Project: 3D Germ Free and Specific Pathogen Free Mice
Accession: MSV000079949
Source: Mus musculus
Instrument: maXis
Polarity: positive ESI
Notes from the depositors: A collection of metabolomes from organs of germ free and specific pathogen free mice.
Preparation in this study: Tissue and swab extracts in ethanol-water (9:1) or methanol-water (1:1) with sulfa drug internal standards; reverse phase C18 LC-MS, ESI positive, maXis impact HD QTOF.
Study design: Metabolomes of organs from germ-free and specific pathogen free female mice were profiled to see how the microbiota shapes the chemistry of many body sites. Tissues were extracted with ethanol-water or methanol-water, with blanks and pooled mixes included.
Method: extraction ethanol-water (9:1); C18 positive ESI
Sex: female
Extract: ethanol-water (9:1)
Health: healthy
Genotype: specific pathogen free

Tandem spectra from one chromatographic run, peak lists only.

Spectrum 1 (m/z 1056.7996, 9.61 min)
537.3931 100.0, 538.3965 79.6, 539.3950 31.5, 540.3953 10.2, 541.3937 2.0, 539.2781 1.1, 536.2225 1.1

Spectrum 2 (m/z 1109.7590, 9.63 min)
537.3942 100.0, 538.3989 23.8, 595.3489 20.4, 597.3514 14.7, 537.4451 10.4, 595.3923 10.1, 227.1283 8.6, 477.1281 8.6, 751.0603 8.5, 553.3862 8.1, 146.9131 7.9, 598.5263 7.9, 400.8854 7.4, 599.3456 7.3

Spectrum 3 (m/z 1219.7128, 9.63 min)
537.3926 100.0, 538.3990 56.7, 539.3935 19.5, 537.2858 16.5, 534.7844 12.8, 207.0993 10.0, 303.1404 10.0, 142.0959 9.8, 633.0975 9.6, 538.6896 9.5, 882.5342 9.3, 704.9722 9.1, 537.1866 9.0, 451.3301 8.8

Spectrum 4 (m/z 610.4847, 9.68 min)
311.2952 100.0, 177.0917 24.2, 327.2032 22.9, 107.0841 20.4, 282.1619 19.8, 203.1276 19.4, 117.0928 18.8, 148.9825 18.5, 215.1075 18.5, 98.0729 18.2, 98.9232 18.2, 336.1959 18.2, 428.1425 18.2, 255.9544 17.8

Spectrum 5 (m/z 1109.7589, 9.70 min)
537.3922 100.0, 595.3530 40.4, 538.4005 24.5, 597.3517 15.3, 596.3564 13.5, 434.3015 9.3, 82.9496 9.1, 261.0682 8.9, 537.3383 8.9, 474.5520 8.5, 497.0309 7.8, 408.2257 7.6, 537.7531 7.6, 554.4103 7.5

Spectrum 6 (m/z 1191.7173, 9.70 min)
537.3904 100.0, 538.3963 53.9, 539.3861 16.9, 537.4610 14.6, 538.4954 10.4, 539.2938 10.4, 329.2345 9.5, 677.4995 9.2, 225.0210 9.1, 433.4485 8.8, 472.7782 8.6, 454.7993 7.9, 682.3295 7.8, 641.4018 7.6

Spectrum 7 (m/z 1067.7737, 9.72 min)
553.3693 100.0, 555.3644 39.4, 537.3907 28.6, 554.3797 21.3, 554.4575 17.1, 389.2734 16.0, 262.1680 13.7, 433.2337 13.7, 417.0326 13.5, 514.1901 13.3, 519.4276 13.3, 536.3116 12.8, 433.3248 12.6, 313.2814 12.4

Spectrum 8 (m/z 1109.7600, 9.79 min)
537.3954 100.0, 595.3528 58.9, 538.3979 32.3, 596.3541 16.6, 539.3914 15.1, 540.3962 14.7, 597.3538 13.2, 249.9829 11.9, 599.3469 11.9, 537.3273 11.4, 423.9627 11.1, 170.0193 10.9, 417.0251 10.7, 598.0993 10.6

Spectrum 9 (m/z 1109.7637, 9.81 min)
537.3955 100.0, 595.3533 37.1, 538.4010 27.3, 539.4054 27.3, 596.3612 18.0, 283.1663 12.9, 458.1697 12.7, 531.1249 11.6, 274.9578 11.1, 263.1293 10.9, 427.3248 10.4, 166.9906 10.2, 399.1777 10.0, 428.1945 9.6

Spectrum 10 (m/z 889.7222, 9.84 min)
537.3917 100.0, 538.3961 35.4, 375.3251 26.8, 373.3059 14.7, 375.2546 13.1, 377.2618 11.6, 375.2941 10.6, 537.1134 10.4, 283.1551 9.8, 468.9918 9.8, 367.9827 9.1, 539.3897 9.1, 211.0717 8.7, 163.1184 8.4

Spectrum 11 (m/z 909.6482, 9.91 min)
537.3952 100.0, 909.6487 45.8, 393.2918 34.7, 539.3914 31.5, 538.3986 26.6, 413.2607 12.2, 223.8778 10.4, 393.1995 10.4, 393.2266 10.1, 215.1401 10.0, 335.2534 10.0, 685.5070 10.0, 360.1958 9.8, 279.2028 9.1

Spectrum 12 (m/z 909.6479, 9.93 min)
537.3931 100.0, 909.6525 69.1, 538.4000 47.0, 305.9806 26.8, 517.3872 16.9, 394.2530 15.3, 539.4752 14.8, 574.2822 14.6, 89.0591 14.4, 342.1237 14.2, 539.3829 14.2, 599.4420 13.0, 906.6855 12.8, 393.3034 12.6
